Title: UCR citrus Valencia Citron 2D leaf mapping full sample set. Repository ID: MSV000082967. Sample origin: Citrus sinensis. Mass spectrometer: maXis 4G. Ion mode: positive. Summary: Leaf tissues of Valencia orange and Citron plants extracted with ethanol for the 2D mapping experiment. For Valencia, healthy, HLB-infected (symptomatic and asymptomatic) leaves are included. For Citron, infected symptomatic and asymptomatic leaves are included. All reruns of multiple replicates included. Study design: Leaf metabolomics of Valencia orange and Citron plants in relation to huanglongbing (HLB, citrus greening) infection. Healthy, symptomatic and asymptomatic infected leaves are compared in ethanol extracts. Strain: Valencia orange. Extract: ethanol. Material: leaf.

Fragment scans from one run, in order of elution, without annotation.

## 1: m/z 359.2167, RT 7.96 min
359.2178 | 100; 335.0815 | 5; 331.3188 | 5; 294.1277 | 5; 286.0817 | 5; 285.0746 | 5; 259.9718 | 5; 148.0800 | 5; 144.0844 | 5; 121.0931 | 6

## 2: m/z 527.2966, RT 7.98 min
527.2977 | 100; 330.0006 | 5; 303.1578 | 25; 281.1690 | 6; 274.0759 | 6; 264.8704 | 5; 251.1841 | 7; 247.1360 | 9; 161.1321 | 7; 118.0783 | 8

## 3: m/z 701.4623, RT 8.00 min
701.4520 | 100; 669.0309 | 13; 624.1786 | 9; 584.1797 | 11; 407.2335 | 15; 374.9862 | 10; 363.2551 | 12; 338.2064 | 11; 284.9544 | 12; 280.9893 | 11

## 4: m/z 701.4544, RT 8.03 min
682.2975 | 61; 468.1835 | 69; 457.1029 | 51; 407.2393 | 100; 363.2536 | 49; 361.6890 | 82; 337.2274 | 49; 273.1015 | 55; 243.9940 | 57; 79.0581 | 61

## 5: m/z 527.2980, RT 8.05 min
527.2935 | 100; 351.7234 | 12; 311.2320 | 11; 304.1592 | 11; 303.1303 | 10; 258.9116 | 10; 251.0085 | 10; 167.1438 | 9; 123.0426 | 10; 96.0702 | 11

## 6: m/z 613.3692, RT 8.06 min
613.3729 | 100; 611.3099 | 7; 611.2270 | 7; 481.2368 | 7; 448.3734 | 5; 434.1983 | 4; 389.2288 | 12; 333.2029 | 8; 288.9269 | 5; 103.0342 | 5

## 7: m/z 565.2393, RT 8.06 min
565.2469 | 100; 547.2363 | 21; 539.2534 | 12; 537.2570 | 25; 481.2531 | 16; 463.2185 | 12; 452.2188 | 13; 431.1801 | 15; 378.1707 | 14; 85.0260 | 12

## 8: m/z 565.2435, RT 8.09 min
565.2507 | 100; 547.2244 | 12; 537.2444 | 10; 493.2150 | 6; 475.2054 | 8; 464.2203 | 7; 450.1922 | 7; 326.1743 | 7; 222.9681 | 6; 211.1246 | 7

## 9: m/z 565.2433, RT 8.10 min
565.2430 | 100; 559.3900 | 10; 520.6028 | 7; 510.7472 | 8; 505.6741 | 6; 495.2576 | 9; 450.1989 | 9; 449.1960 | 7; 322.0283 | 6; 305.0316 | 8

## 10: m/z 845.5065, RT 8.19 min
845.5045 | 100; 808.0001 | 7; 553.2769 | 10; 551.2955 | 12; 535.2756 | 10; 523.4010 | 21; 338.1694 | 7; 313.2669 | 9; 301.1429 | 7; 151.1067 | 8

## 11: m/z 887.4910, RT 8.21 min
887.4955 | 100; 747.4169 | 8; 725.4567 | 12; 661.4508 | 8; 659.3619 | 7; 513.1383 | 11; 505.2718 | 7; 497.3043 | 7; 313.2697 | 9; 229.1516 | 7

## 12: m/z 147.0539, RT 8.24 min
147.0544 | 100; 133.9464 | 7; 130.0299 | 7; 123.9634 | 27
